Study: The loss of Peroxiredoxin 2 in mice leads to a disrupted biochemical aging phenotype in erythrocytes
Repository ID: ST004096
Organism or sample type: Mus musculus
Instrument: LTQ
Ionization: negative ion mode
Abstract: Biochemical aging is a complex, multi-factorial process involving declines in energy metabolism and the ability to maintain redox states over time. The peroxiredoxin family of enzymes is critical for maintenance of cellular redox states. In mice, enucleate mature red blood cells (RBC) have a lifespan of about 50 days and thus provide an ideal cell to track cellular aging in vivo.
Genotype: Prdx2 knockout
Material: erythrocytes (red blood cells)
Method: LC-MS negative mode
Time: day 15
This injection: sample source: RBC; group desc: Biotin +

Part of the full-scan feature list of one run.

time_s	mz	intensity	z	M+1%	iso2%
376	329.8	6.3e3	-	-	-
376	774.6	6.0e3	-	-	-
376	763.4	4.5e3	-	-	-
376	793.5	4.1e3	-	-	-
376	467.0	3.9e3	-	-	-
376	451.4	3.7e3	-	-	-
376	391.1	3.3e3	-	-	-
376	358.1	3.1e3	-	-	-
376	582.5	3.0e3	-	-	-
376	553.5	2.2e3	-	-	-
376	144.2	1.5e4	-	-	-
376	506.2	1.5e4	-	-	-
376	328.3	9.3e3	-	-	-
376	632.7	7.3e3	-	-	-
376	821.2	7.0e3	-	-	-
376	606.8	6.1e3	-	-	-
376	869.4	5.2e3	-	-	-
376	682.2	4.9e3	-	-	-
376	674.7	4.0e3	-	-	-
376	424.3	4.0e3	-	-	-
376	489.3	3.8e3	-	-	-
376	290.3	3.4e3	-	-	-
376	305.3	3.3e3	-	-	-
376	678.6	2.9e3	-	-	-
376	772.9	2.6e3	-	-	-
376	306.1	1.9e3	-	-	-
376	425.4	9.2e3	1	38	-
376	373.8	7.5e3	-	-	-
376	266.2	5.4e3	-	-	-
376	675.8	4.9e3	-	-	-
376	352.5	4.8e3	-	-	-
376	904.0	4.1e3	-	-	-
376	296.1	3.9e3	-	-	-
376	469.0	2.9e3	-	-	-
376	504.3	2.8e3	-	-	-
376	883.4	2.3e3	-	-	-
376	828.4	1.7e3	-	-	-
377	330.6	8.6e3	-	-	-
377	392.7	5.2e3	-	-	-
377	379.3	3.1e3	-	-	-
377	262.2	1.9e3	-	-	-
377	342.5	5.5e3	-	-	-
377	363.4	3.5e3	-	-	-
377	308.3	3.0e3	-	-	-
378	312.5	7.7e3	-	-	-
378	852.5	6.0e3	-	-	-
378	245.1	5.8e3	-	-	-
378	387.7	3.3e3	-	-	-
378	428.6	2.6e3	-	-	-
379	188.2	8.1e3	-	-	-
379	370.9	4.7e3	-	-	-
379	378.4	4.6e3	-	-	-
379	387.0	4.5e3	-	-	-
379	264.3	4.2e3	-	-	-
379	427.7	3.9e3	-	-	-
379	344.3	3.5e3	-	-	-
379	374.7	3.3e3	-	-	-
379	448.9	2.7e3	-	-	-
379	502.0	1.5e3	-	-	-
379	401.1	1.0e4	-	-	-
379	266.8	7.0e3	-	-	-
379	460.9	5.4e3	-	-	-
379	250.3	5.4e3	-	-	-
379	484.6	4.1e3	-	-	-
379	362.5	4.0e3	-	-	-
379	413.9	3.8e3	-	-	-
379	420.8	3.7e3	-	-	-
379	426.9	3.4e3	-	-	-
379	465.0	3.1e3	-	-	-
379	304.4	2.7e3	-	-	-
379	235.0	2.6e3	-	-	-
379	546.9	2.0e3	-	-	-
380	131.2	1.5e4	-	-	-
380	502.6	4.2e3	-	-	-
380	402.8	3.8e3	-	-	-
380	586.0	2.3e3	-	-	-
380	501.1	2.0e3	-	-	-
380	515.0	1.7e3	-	-	-
380	251.1	9.3e3	-	-	-
380	418.2	5.5e3	-	-	-
380	371.8	4.3e3	-	-	-
380	429.8	4.1e3	-	-	-
380	439.7	3.7e3	-	-	-
380	468.8	2.7e3	-	-	-
380	385.7	2.7e3	-	-	-
380	393.2	1.8e3	-	-	-
380	531.2	1.7e3	-	-	-
380	440.3	6.5e3	-	-	-
380	240.1	5.3e3	-	-	-
380	374.0	4.3e3	-	-	-
380	380.2	3.4e3	-	-	-
380	388.7	2.7e3	-	-	-
380	489.9	2.5e3	-	-	-
380	458.1	2.1e3	-	-	-
380	576.4	1.7e3	-	-	-
380	689.0	1.5e3	-	-	-
380	516.4	1.5e3	-	-	-
381	398.7	8.4e3	-	-	-
381	440.7	5.6e3	-	-	-
381	397.6	3.8e3	-	-	-
